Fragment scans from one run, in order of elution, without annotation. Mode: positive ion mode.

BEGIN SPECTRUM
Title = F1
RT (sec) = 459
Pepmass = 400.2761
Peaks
123.0147	0.049
177.0691	0.033
197.0588	0.035
209.0609	0.024
237.0923	0.027
255.1068	0.025
343.2178	0.025
400.2772	1.000
END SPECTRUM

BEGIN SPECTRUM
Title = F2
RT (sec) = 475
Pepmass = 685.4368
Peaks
685.3339	0.007
685.4370	1.000
END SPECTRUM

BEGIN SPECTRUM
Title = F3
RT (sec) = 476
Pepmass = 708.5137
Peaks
80.9170	0.033
237.0957	0.031
437.1928	0.032
439.1955	0.164
495.2615	0.889
496.2636	0.294
497.2609	0.032
551.3275	0.921
552.3325	0.375
553.3323	0.076
585.5703	0.034
607.3902	1.000
608.3919	0.460
609.3923	0.075
663.4549	0.739
664.4574	0.369
665.4651	0.096
687.4707	0.040
705.5166	0.039
705.6428	0.040
706.3450	0.031
706.6488	0.065
END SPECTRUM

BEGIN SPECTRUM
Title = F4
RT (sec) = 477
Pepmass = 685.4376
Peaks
685.4366	1.000
END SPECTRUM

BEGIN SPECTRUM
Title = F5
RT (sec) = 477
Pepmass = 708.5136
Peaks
383.1375	0.040
439.1956	0.161
440.2128	0.064
495.2650	0.729
496.2661	0.343
497.2731	0.046
551.3282	1.000
552.3293	0.307
553.3316	0.081
607.3906	0.933
608.3934	0.357
609.3987	0.100
663.4557	0.650
664.4586	0.290
665.4599	0.080
705.6408	0.037
END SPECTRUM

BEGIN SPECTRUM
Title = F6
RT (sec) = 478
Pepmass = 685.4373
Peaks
685.4371	1.000
END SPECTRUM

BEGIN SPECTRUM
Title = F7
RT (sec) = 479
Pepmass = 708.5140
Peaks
439.1986	0.144
440.2036	0.049
495.2638	0.804
496.2675	0.228
497.2716	0.056
551.3271	1.000
552.3301	0.333
553.3337	0.072
607.3889	0.857
608.3912	0.368
609.3962	0.101
663.4551	0.673
664.4592	0.329
665.4581	0.047
705.6403	0.032
706.6403	0.035
END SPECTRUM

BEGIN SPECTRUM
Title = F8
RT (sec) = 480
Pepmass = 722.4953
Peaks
495.2625	0.092
551.3277	0.115
552.3307	0.044
607.3904	0.075
608.3964	0.042
663.4545	0.063
664.4576	0.031
685.4373	1.000
686.4412	0.274
END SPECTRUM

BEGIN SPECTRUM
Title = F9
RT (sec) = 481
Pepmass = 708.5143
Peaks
383.1425	0.040
439.1982	0.124
440.2014	0.040
495.2621	0.846
496.2686	0.279
497.2711	0.030
551.3275	0.961
552.3311	0.340
553.3354	0.052
607.3909	1.000
608.3946	0.398
609.4000	0.096
663.4546	0.710
664.4578	0.413
665.4570	0.044
687.4750	0.047
END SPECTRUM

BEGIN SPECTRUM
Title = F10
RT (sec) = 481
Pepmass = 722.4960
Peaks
495.2639	0.096
551.3264	0.115
552.3331	0.049
607.3925	0.094
608.3940	0.038
663.4548	0.068
685.4368	1.000
686.4395	0.306
END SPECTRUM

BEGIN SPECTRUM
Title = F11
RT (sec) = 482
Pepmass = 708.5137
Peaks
439.1997	0.101
440.2042	0.040
495.2631	0.778
496.2672	0.233
497.2656	0.040
551.3287	1.000
552.3293	0.344
553.3322	0.057
607.3925	0.742
608.3950	0.353
609.3973	0.060
663.4556	0.580
664.4574	0.334
665.4664	0.067
END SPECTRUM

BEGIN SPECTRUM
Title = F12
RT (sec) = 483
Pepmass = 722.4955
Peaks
495.2629	0.102
496.2678	0.037
551.3273	0.127
552.3316	0.044
607.3915	0.098
608.3932	0.040
663.4545	0.067
664.4587	0.032
685.4374	1.000
686.4407	0.281
END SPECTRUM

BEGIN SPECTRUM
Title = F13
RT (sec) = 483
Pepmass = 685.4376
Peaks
685.4370	1.000
END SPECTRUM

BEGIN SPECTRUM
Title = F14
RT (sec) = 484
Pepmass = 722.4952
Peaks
495.2629	0.113
496.2668	0.039
551.3268	0.122
552.3307	0.037
607.3909	0.092
608.3942	0.038
663.4552	0.059
685.4370	1.000
686.4402	0.296
END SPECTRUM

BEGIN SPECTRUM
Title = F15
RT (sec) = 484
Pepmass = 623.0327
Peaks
289.9326	0.075
291.9290	0.041
311.9375	0.055
329.9486	0.045
331.9428	0.092
349.9566	0.047
351.9532	0.075
391.9695	0.039
393.9630	0.171
395.9607	0.067
413.9712	0.099
415.9671	0.128
455.9843	0.185
457.9821	0.037
475.9875	0.199
477.9847	0.344
540.0044	0.894
541.0098	0.110
558.0172	0.265
621.5062	0.077
623.0327	1.000
END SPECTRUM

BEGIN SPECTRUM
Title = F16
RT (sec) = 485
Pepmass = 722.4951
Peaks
495.2630	0.117
496.2674	0.031
551.3281	0.124
552.3306	0.041
607.3918	0.102
608.3943	0.042
663.4564	0.058
685.4375	1.000
686.4403	0.285
END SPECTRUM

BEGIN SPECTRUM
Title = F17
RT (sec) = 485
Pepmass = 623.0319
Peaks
269.9257	0.039
289.9310	0.045
290.9150	0.036
331.9430	0.083
351.9485	0.055
353.9489	0.038
393.9659	0.147
413.9735	0.074
415.9669	0.102
455.9829	0.161
457.9811	0.052
475.9895	0.167
477.9860	0.262
540.0048	0.706
541.0072	0.107
558.0173	0.293
623.0338	1.000
END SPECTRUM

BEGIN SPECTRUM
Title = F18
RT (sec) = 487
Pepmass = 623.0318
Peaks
245.9220	0.043
269.9265	0.051
289.9290	0.056
290.9170	0.040
311.9357	0.038
329.9494	0.044
331.9427	0.115
351.9520	0.079
353.9462	0.043
373.9559	0.039
393.9651	0.213
413.9721	0.149
415.9671	0.129
455.9826	0.210
457.9822	0.076
475.9883	0.201
477.9851	0.420
478.9841	0.049
540.0049	0.957
541.0102	0.089
558.0170	0.324
623.0316	1.000
END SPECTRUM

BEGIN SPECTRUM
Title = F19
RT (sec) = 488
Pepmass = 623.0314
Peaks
125.9668	0.050
269.9267	0.040
287.9324	0.038
289.9326	0.045
311.9405	0.050
331.9460	0.086
351.9542	0.105
393.9634	0.174
395.9642	0.034
413.9704	0.128
415.9684	0.154
455.9842	0.135
475.9916	0.184
477.9855	0.307
540.0031	0.818
541.0065	0.070
558.0149	0.256
559.0184	0.039
623.0320	1.000
END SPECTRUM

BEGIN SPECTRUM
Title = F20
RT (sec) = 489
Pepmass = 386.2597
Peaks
123.0155	0.064
137.0311	0.072
183.0419	0.049
237.0953	0.057
255.1062	0.072
325.2048	0.065
386.2584	1.000
END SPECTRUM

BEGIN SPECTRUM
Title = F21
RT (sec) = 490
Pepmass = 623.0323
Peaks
245.9205	0.040
247.9197	0.038
269.9248	0.043
289.9289	0.051
291.9286	0.052
311.9363	0.040
331.9444	0.121
333.9413	0.041
351.9521	0.061
353.9488	0.051
373.9588	0.037
393.9651	0.291
413.9708	0.156
415.9674	0.148
455.9836	0.126
457.9792	0.066
475.9884	0.204
477.9855	0.358
540.0054	1.000
541.0101	0.106
558.0151	0.338
623.0319	0.943
END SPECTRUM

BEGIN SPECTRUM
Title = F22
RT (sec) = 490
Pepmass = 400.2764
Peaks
121.0400	0.029
123.0146	0.040
181.0645	0.034
195.0812	0.028
197.0611	0.037
206.0953	0.023
400.2760	1.000
END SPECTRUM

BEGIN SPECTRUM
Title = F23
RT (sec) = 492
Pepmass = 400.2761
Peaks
123.0164	0.026
181.0662	0.025
197.0560	0.023
255.1075	0.025
400.2759	1.000
END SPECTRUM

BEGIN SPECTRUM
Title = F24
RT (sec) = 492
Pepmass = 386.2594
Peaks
181.0624	0.061
213.0960	0.043
386.2599	1.000
END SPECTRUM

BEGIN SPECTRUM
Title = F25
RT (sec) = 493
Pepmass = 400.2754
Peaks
183.0430	0.025
206.0972	0.028
267.1052	0.034
400.2751	1.000
END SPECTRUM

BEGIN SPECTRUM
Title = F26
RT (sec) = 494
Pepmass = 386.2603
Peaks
253.1295	0.053
255.1072	0.082
386.2608	1.000
END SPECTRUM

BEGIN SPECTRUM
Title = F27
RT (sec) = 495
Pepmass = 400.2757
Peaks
123.0139	0.045
197.0981	0.021
223.0782	0.029
265.1274	0.020
398.3814	0.028
400.2752	1.000
END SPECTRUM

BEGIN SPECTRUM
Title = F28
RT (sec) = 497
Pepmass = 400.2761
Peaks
123.0158	0.055
181.0618	0.025
237.0969	0.024
343.1729	0.023
343.2144	0.022
400.2762	1.000
END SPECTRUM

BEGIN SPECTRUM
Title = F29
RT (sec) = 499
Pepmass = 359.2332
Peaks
90.9470	0.053
359.2314	1.000
END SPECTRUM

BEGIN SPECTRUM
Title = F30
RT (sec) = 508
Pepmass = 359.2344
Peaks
209.0634	0.045
357.1769	0.054
359.2317	1.000
END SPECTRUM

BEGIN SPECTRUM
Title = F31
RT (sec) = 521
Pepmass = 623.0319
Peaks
287.9381	0.056
289.9341	0.056
291.9258	0.050
329.9475	0.088
331.9461	0.090
333.9391	0.044
351.9519	0.073
391.9713	0.047
393.9639	0.190
413.9702	0.144
415.9641	0.143
455.9830	0.173
457.9791	0.066
475.9893	0.200
477.9869	0.387
540.0046	0.933
541.0038	0.122
558.0162	0.297
621.4344	0.044
623.0306	1.000
END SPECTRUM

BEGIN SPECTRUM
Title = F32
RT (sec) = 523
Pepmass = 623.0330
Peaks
245.9260	0.039
287.9357	0.050
289.9321	0.063
290.9156	0.048
291.9262	0.040
329.9490	0.037
331.9428	0.116
351.9543	0.067
353.9435	0.038
373.9575	0.049
393.9641	0.155
395.9613	0.039
413.9716	0.174
415.9689	0.108
455.9825	0.145
457.9817	0.053
475.9904	0.229
477.9851	0.355
540.0045	0.853
541.0125	0.091
558.0162	0.216
621.3098	0.040
623.0316	1.000
END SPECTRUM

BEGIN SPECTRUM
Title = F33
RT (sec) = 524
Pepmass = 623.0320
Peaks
125.9662	0.055
267.9257	0.038
269.9246	0.094
274.9200	0.045
289.9319	0.086
290.9111	0.037
292.9101	0.042
331.9471	0.118
351.9498	0.061
353.9446	0.041
391.9690	0.037
393.9641	0.222
413.9746	0.150
415.9671	0.122
416.9531	0.044
455.9821	0.186
457.9819	0.051
475.9893	0.189
477.9860	0.385
478.9874	0.062
540.0038	0.930
541.0096	0.084
558.0161	0.292
623.0311	1.000
END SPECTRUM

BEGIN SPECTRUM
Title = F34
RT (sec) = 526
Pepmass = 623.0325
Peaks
290.9153	0.038
329.9516	0.051
331.9456	0.041
351.9520	0.038
353.9465	0.042
373.9602	0.045
393.9655	0.151
395.9619	0.051
413.9725	0.099
415.9645	0.125
455.9830	0.180
457.9781	0.064
475.9891	0.131
477.9857	0.334
478.9861	0.039
540.0050	0.832
541.0023	0.073
558.0150	0.326
623.0312	1.000
END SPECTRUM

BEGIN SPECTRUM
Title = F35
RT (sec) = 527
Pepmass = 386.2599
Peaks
123.0153	0.052
133.0780	0.044
255.1056	0.085
325.2013	0.053
384.3080	0.042
386.2592	1.000
END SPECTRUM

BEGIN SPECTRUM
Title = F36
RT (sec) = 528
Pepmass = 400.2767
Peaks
206.0953	0.035
207.0813	0.034
267.1054	0.027
400.2763	1.000
END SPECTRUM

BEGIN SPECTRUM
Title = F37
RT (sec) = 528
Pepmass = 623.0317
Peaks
269.9211	0.044
289.9281	0.060
331.9445	0.129
333.9384	0.043
351.9523	0.084
371.9600	0.047
393.9645	0.250
411.9778	0.042
413.9703	0.120
415.9661	0.094
455.9842	0.179
457.9785	0.080
475.9886	0.258
477.9850	0.316
540.0051	0.935
541.0029	0.086
558.0154	0.323
623.0312	1.000
END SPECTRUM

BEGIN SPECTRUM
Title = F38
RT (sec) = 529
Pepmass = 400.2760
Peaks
123.0169	0.042
197.0591	0.029
206.1011	0.031
207.0769	0.022
235.1139	0.025
400.2763	1.000
END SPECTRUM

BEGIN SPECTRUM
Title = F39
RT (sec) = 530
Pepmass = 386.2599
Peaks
123.0162	0.069
197.0620	0.044
237.0982	0.042
255.1020	0.046
386.2585	1.000
END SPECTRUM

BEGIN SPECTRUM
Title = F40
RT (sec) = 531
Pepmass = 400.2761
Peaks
123.0161	0.056
183.0445	0.031
267.1079	0.027
400.2763	1.000
END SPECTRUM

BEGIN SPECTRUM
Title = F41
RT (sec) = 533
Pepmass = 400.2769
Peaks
123.0154	0.043
195.0780	0.025
197.0633	0.029
255.1051	0.035
400.2771	1.000
END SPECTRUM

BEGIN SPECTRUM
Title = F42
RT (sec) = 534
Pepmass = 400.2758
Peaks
121.0368	0.028
123.0136	0.038
197.0582	0.036
206.0963	0.030
267.1141	0.023
398.2622	0.038
400.2766	1.000
END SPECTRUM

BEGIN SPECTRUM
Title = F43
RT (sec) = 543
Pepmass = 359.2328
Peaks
211.0783	0.053
357.1942	0.060
359.2321	1.000
END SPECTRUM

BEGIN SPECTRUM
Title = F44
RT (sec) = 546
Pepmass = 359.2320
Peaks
359.1683	0.048
359.2300	1.000
END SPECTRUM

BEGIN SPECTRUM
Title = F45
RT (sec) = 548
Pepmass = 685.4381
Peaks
90.9451	0.035
123.0162	0.052
158.9399	0.037
223.0756	0.028
226.9372	0.029
239.1155	0.031
251.1111	0.025
311.2852	0.033
323.1393	0.030
329.1313	0.025
381.1701	0.027
682.6432	0.037
683.3353	0.025
683.6385	0.059
685.4373	1.000
END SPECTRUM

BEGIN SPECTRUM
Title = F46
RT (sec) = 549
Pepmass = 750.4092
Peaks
709.3823	1.000
710.3867	0.576
711.3812	0.608
712.3870	0.236
713.3862	0.035
747.6815	0.035
748.6945	0.033
END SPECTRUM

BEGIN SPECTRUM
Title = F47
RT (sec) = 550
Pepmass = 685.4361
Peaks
123.0186	0.032
158.9411	0.034
181.0638	0.046
226.9362	0.041
311.2802	0.045
313.1541	0.031
339.1352	0.032
411.1595	0.032
683.4436	0.030
683.5684	0.043
683.6357	0.092
685.4358	1.000
END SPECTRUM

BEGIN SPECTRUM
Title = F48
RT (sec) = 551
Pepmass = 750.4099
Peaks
693.3488	0.035
709.3815	1.000
710.3856	0.436
711.3834	0.558
712.3843	0.181
747.6832	0.050
748.6910	0.031
END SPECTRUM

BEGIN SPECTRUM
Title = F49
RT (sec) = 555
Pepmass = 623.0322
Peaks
125.9661	0.040
269.9248	0.039
287.9336	0.039
289.9323	0.066
291.9276	0.044
331.9438	0.101
351.9513	0.079
391.9674	0.040
393.9620	0.213
413.9720	0.115
415.9673	0.125
455.9828	0.183
457.9795	0.066
475.9890	0.203
477.9863	0.353
478.9808	0.039
540.0037	0.956
541.0076	0.111
558.0138	0.283
623.0323	1.000
END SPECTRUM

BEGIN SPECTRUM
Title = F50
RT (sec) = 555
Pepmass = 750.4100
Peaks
709.3820	1.000
710.3851	0.498
711.3808	0.525
712.3818	0.205
END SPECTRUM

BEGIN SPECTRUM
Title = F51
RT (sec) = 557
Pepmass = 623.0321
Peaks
287.9382	0.035
289.9327	0.057
331.9446	0.097
351.9514	0.061
353.9466	0.045
393.9639	0.163
413.9701	0.124
415.9648	0.100
455.9838	0.158
457.9773	0.050
475.9893	0.175
477.9852	0.316
540.0038	0.770
541.0071	0.100
558.0159	0.257
623.0317	1.000
END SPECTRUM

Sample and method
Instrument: impact HD
Run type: pooled QC
Title: Moorena bouillonii extracts
Keywords: Cyanobacterium, Moorena bouillonii
